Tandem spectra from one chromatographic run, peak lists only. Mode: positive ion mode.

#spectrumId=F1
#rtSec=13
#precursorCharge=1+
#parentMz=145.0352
m/z (Th),rel_int
84.9598,100
122.0192,76
102.9703,28
120.9808,16
99.0441,12
121.9662,8
97.0076,7
85.0284,4
56.9653,4
71.0494,4
$$$$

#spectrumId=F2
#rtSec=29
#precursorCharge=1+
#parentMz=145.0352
m/z (Th),rel_int
84.9598,100
122.0192,77
102.9702,28
120.9808,17
99.0440,13
97.0075,7
121.9661,6
56.9652,5
71.0495,4
127.0389,4
$$$$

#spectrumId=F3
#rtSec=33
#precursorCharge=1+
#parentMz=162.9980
m/z (Th),rel_int
139.9822,100
116.9662,50
84.9598,28
80.9452,17
102.9703,9
140.0297,7
120.9808,5
140.9818,5
98.9555,5
117.0545,4
$$$$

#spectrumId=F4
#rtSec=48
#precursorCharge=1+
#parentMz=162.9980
m/z (Th),rel_int
139.9821,100
116.9661,48
84.9598,32
80.9452,15
102.9702,8
140.0298,6
140.9820,5
117.0546,5
120.9809,4
98.9553,4
$$$$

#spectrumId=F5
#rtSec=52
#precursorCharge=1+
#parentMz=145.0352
m/z (Th),rel_int
84.9598,100
122.0192,73
102.9703,26
120.9809,15
99.0441,12
97.0076,7
56.9652,5
121.9661,5
71.0494,4
127.0391,3
$$$$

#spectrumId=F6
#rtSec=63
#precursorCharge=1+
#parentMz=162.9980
m/z (Th),rel_int
139.9820,100
116.9661,50
84.9597,31
80.9451,16
102.9702,9
140.0295,7
98.9556,5
140.9816,5
120.9805,5
138.9855,4
$$$$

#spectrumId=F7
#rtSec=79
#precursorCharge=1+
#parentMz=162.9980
m/z (Th),rel_int
139.9821,100
116.9661,54
84.9597,28
80.9452,17
102.9702,8
140.9820,7
140.0297,6
120.9809,4
98.9553,4
115.9699,4
$$$$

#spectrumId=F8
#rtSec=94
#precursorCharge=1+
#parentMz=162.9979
m/z (Th),rel_int
139.9821,100
116.9661,46
84.9597,23
80.9452,15
140.0296,6
102.9702,6
140.9818,5
98.9555,5
138.9853,4
120.9808,3
$$$$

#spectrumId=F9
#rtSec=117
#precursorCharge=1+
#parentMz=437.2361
m/z (Th),rel_int
437.2378,100
149.0235,28
86.0966,11
129.1018,11
70.0655,9
84.0807,9
$$$$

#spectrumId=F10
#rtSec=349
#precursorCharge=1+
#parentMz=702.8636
m/z (Th),rel_int
226.9515,100
158.9641,60
90.9766,56
362.9264,14
294.9373,4
$$$$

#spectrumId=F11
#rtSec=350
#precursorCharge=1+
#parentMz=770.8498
m/z (Th),rel_int
226.9515,100
158.9641,59
90.9766,50
362.9262,15
430.9135,5
294.9387,4
$$$$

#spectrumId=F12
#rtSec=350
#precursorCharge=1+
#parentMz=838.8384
m/z (Th),rel_int
226.9516,100
158.9641,52
90.9766,43
362.9264,14
430.9150,9
294.9380,4
$$$$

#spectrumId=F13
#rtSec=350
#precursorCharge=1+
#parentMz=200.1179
m/z (Th),rel_int
90.9766,100
64.9778,47
200.1182,32
158.9641,19
155.9745,7
158.1538,6
74.0966,5
131.9739,5
177.9564,5
59.0608,4
$$$$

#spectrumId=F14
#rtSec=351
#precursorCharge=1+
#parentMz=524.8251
m/z (Th),rel_int
184.8890,100
252.8761,53
90.9765,19
320.8643,9
158.9640,9
107.9668,7
295.2278,5
143.9325,4
$$$$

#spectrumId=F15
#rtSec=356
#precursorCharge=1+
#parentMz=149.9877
m/z (Th),rel_int
87.0041,100
67.9352,47
126.9720,39
113.9637,36
131.9743,26
144.9826,25
140.9511,18
96.0092,17
86.0065,14
110.0201,11
$$$$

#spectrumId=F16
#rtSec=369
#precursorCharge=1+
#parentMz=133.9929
m/z (Th),rel_int
90.0007,100
99.0059,82
91.0005,33
89.0020,30
100.0058,28
119.9573,28
98.0072,23
101.0109,17
117.9594,13
121.9566,8
$$$$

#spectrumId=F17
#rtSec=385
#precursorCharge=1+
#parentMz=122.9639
m/z (Th),rel_int
79.0180,100
88.0231,37
56.9652,29
70.0128,16
$$$$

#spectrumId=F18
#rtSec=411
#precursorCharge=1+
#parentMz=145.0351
m/z (Th),rel_int
122.0192,100
84.9598,87
121.9661,36
102.9702,24
120.9807,15
97.0075,7
99.0440,7
62.9294,5
103.9557,5
126.9719,4
$$$$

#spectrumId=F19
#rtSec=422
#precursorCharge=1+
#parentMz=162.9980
m/z (Th),rel_int
139.9821,100
116.9660,50
84.9597,33
80.9452,15
140.0296,14
102.9702,8
98.9554,5
140.9819,5
120.9810,4
138.9853,4
$$$$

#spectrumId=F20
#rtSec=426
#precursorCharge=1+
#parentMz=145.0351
m/z (Th),rel_int
84.9597,100
122.0192,93
102.9702,28
120.9808,15
121.9661,12
99.0440,9
97.0076,7
56.9652,5
71.0494,3
127.0387,3
$$$$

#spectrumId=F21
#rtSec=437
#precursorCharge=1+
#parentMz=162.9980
m/z (Th),rel_int
139.9821,100
116.9661,45
84.9598,28
80.9452,16
140.0298,10
102.9702,9
140.9820,5
120.9808,4
98.9555,4
138.9856,4
$$$$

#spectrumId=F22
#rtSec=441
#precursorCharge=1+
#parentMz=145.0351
m/z (Th),rel_int
84.9598,100
122.0192,90
102.9702,27
120.9808,18
99.0440,11
121.9661,9
97.0076,9
56.9652,4
71.0494,4
127.0390,4
$$$$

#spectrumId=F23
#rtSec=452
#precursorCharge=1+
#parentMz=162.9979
m/z (Th),rel_int
139.9821,100
116.9660,51
84.9597,28
80.9451,16
140.0297,10
102.9702,7
140.9816,5
98.9555,5
120.9805,5
138.9855,4
$$$$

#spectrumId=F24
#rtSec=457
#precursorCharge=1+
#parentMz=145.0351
m/z (Th),rel_int
84.9597,100
122.0191,87
102.9702,29
120.9808,15
99.0440,11
97.0076,8
121.9662,7
56.9652,5
127.0390,3
71.0494,3
$$$$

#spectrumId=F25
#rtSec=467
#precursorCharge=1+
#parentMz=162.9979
m/z (Th),rel_int
139.9820,100
116.9660,51
84.9597,29
80.9451,14
102.9702,8
140.0298,7
140.9819,5
98.9553,4
120.9810,4
138.9851,3
$$$$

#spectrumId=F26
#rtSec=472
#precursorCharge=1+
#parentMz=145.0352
m/z (Th),rel_int
84.9597,100
122.0192,90
102.9702,29
120.9808,17
99.0440,12
97.0075,8
121.9661,5
71.0493,4
56.9652,4
127.0388,4
$$$$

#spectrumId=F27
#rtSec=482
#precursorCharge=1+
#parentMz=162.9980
m/z (Th),rel_int
139.9821,100
116.9661,49
84.9598,28
80.9452,16
102.9704,8
140.0299,7
140.9819,5
98.9555,5
138.9851,4
120.9813,3
$$$$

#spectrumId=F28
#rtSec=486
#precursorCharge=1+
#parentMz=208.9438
m/z (Th),rel_int
84.9597,100
143.9962,30
102.9704,20
184.9692,14
120.9809,14
125.9862,13
185.9878,12
203.9388,12
149.0600,10
163.1120,6
$$$$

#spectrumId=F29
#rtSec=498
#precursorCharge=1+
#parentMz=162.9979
m/z (Th),rel_int
139.9821,100
116.9661,52
84.9597,29
80.9451,14
140.0298,8
102.9701,6
98.9553,5
140.9816,5
117.0543,4
120.9807,4
$$$$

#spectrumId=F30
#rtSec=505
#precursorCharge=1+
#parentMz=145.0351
m/z (Th),rel_int
84.9597,100
122.0191,83
102.9702,26
120.9807,17
99.0440,10
97.0075,7
121.9662,6
56.9652,4
127.0390,3
71.0493,3
$$$$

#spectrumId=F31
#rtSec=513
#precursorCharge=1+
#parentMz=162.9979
m/z (Th),rel_int
139.9821,100
116.9661,50
84.9597,28
80.9452,15
140.0297,8
102.9702,7
140.9819,5
98.9553,5
138.9854,4
120.9810,4
$$$$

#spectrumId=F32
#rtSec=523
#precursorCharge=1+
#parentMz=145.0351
m/z (Th),rel_int
84.9598,100
122.0192,77
102.9702,26
120.9808,16
99.0440,10
97.0076,6
56.9652,4
121.9663,4
127.0387,3
71.0494,3
$$$$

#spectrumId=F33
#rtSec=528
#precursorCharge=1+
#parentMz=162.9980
m/z (Th),rel_int
139.9821,100
116.9661,49
84.9597,30
80.9452,16
140.0298,9
102.9702,7
138.9853,5
140.9817,5
98.9556,4
117.0545,4
$$$$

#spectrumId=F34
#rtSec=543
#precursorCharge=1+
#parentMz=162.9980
m/z (Th),rel_int
139.9821,100
116.9661,50
84.9597,22
80.9451,15
140.0297,7
102.9702,7
140.9818,6
120.9809,5
138.9856,3
98.9554,3
$$$$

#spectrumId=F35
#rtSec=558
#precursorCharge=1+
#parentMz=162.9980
m/z (Th),rel_int
139.9821,100
116.9660,49
84.9597,28
80.9451,16
140.0296,8
102.9702,8
120.9807,5
140.9819,4
98.9555,4
138.9857,4
$$$$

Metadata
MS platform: Q Exactive
Method: C18 RP-UHPLC Q Exactive positive
Run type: blank
Title: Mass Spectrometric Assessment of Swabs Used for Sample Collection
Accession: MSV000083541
